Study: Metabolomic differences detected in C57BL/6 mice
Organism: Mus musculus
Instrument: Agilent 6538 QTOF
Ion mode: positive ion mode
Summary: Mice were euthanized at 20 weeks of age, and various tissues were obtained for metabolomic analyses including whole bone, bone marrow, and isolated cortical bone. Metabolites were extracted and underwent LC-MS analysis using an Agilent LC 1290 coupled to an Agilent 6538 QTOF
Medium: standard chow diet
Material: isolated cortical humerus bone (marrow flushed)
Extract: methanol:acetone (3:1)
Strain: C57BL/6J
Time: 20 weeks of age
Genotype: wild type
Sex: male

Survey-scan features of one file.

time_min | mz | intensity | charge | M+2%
1.89 | 309.012 | 2.3e3 | - | -
1.89 | 551.036 | 1.5e3 | - | -
1.89 | 460.986 | 1.3e3 | - | -
1.91 | 477.971 | 7.3e3 | - | -
1.91 | 886.461 | 4.2e3 | 1 | -
1.91 | 399.006 | 4.0e3 | - | -
1.91 | 454.283 | 3.2e3 | - | -
1.91 | 142.979 | 3.0e3 | - | -
1.91 | 554.282 | 2.7e3 | - | -
1.91 | 483.981 | 2.5e3 | - | -
1.91 | 604.429 | 2.3e3 | - | -
1.91 | 554.036 | 1.9e3 | - | -
1.91 | 548.028 | 1.6e3 | - | -
1.91 | 804.957 | 1.2e3 | - | -
1.93 | 139.104 | 9.6e3 | - | -
1.93 | 337.123 | 6.2e3 | - | -
1.93 | 371.011 | 5.9e3 | - | -
1.93 | 415.973 | 5.6e3 | - | -
1.93 | 327.052 | 5.4e3 | - | -
1.93 | 240.149 | 5.3e3 | - | -
1.93 | 455.989 | 4.0e3 | - | -
1.93 | 540.967 | 3.7e3 | - | -
1.93 | 330.995 | 3.4e3 | - | -
1.93 | 377.024 | 3.2e3 | - | -
1.93 | 162.109 | 2.9e3 | - | -
1.93 | 318.908 | 2.9e3 | - | -
1.93 | 480.247 | 2.7e3 | - | -
1.93 | 499.956 | 2.7e3 | - | -
1.93 | 151.121 | 2.6e3 | - | -
1.93 | 377.207 | 2.5e3 | - | -
1.93 | 462.002 | 2.5e3 | - | -
1.93 | 393.992 | 2.4e3 | - | -
1.93 | 242.131 | 2.2e3 | - | -
1.93 | 177.107 | 2.0e3 | - | -
1.93 | 926.630 | 2.0e3 | - | -
1.93 | 465.260 | 1.9e3 | - | -
1.93 | 546.978 | 1.9e3 | - | -
1.93 | 482.803 | 1.9e3 | - | -
1.93 | 720.991 | 1.8e3 | - | -
1.93 | 232.149 | 1.7e3 | - | -
1.93 | 400.000 | 1.6e3 | - | -
1.93 | 178.140 | 1.6e3 | - | -
1.93 | 970.652 | 1.4e3 | - | -
1.93 | 630.003 | 1.4e3 | - | -
1.93 | 777.566 | 1.4e3 | - | -
1.95 | 281.979 | 9.1e3 | - | -
1.95 | 287.985 | 9.1e3 | - | -
1.95 | 154.038 | 9.1e3 | - | -
1.95 | 233.093 | 5.4e3 | - | -
1.95 | 307.059 | 4.9e3 | - | -
1.95 | 562.945 | 4.4e3 | - | -
1.95 | 489.813 | 4.3e3 | - | -
1.95 | 458.987 | 3.7e3 | - | -
1.95 | 372.963 | 3.6e3 | - | -
1.95 | 631.112 | 2.9e3 | - | -
1.95 | 260.122 | 2.1e3 | - | -
1.95 | 317.116 | 2.0e3 | - | -
1.95 | 254.000 | 1.9e3 | - | -
1.95 | 351.024 | 1.8e3 | - | -
1.95 | 736.963 | 1.8e3 | - | -
1.95 | 933.960 | 1.4e3 | - | -
1.98 | 956.640 | 5.2e3 | 1 | -
1.98 | 374.012 | 4.9e3 | - | -
1.98 | 625.941 | 3.9e3 | - | -
1.98 | 414.018 | 2.2e3 | - | -
1.98 | 714.980 | 2.0e3 | - | -
1.98 | 451.929 | 2.0e3 | - | -
1.98 | 799.952 | 1.9e3 | - | -
1.98 | 478.975 | 1.9e3 | - | -
1.98 | 498.992 | 1.6e3 | - | -
1.98 | 595.374 | 1.3e3 | - | -
1.98 | 119.123 | 1.3e3 | - | -
2.00 | 414.981 | 5.5e3 | - | -
2.00 | 474.283 | 3.6e3 | - | -
2.00 | 710.922 | 3.0e3 | - | -
2.00 | 151.117 | 2.8e3 | - | -
2.00 | 873.546 | 2.8e3 | 1 | -
2.00 | 502.315 | 2.6e3 | - | -
2.00 | 536.906 | 2.2e3 | - | -
2.00 | 890.936 | 2.1e3 | - | -
2.00 | 235.115 | 1.8e3 | - | -
2.00 | 737.954 | 1.7e3 | - | -
2.00 | 969.907 | 1.4e3 | - | -
2.00 | 848.979 | 1.4e3 | - | -
2.02 | 507.794 | 4.4e3 | - | -
2.02 | 112.072 | 3.9e3 | - | -
2.02 | 150.993 | 3.8e3 | - | -
2.02 | 476.299 | 3.5e3 | - | -
2.02 | 117.105 | 2.5e3 | - | -
2.02 | 608.952 | 1.9e3 | - | -
2.02 | 563.953 | 1.9e3 | - | -
2.02 | 906.920 | 1.8e3 | - | -
2.02 | 991.898 | 1.7e3 | - | -
2.02 | 570.006 | 1.3e3 | - | -
2.02 | 716.925 | 1.3e3 | - | -
2.02 | 361.917 | 1.3e3 | - | -
2.05 | 441.257 | 9.7e3 | 2 | -
2.05 | 846.896 | 3.7e3 | - | -
2.05 | 500.952 | 1.7e3 | - | -
2.05 | 884.929 | 1.7e3 | - | -
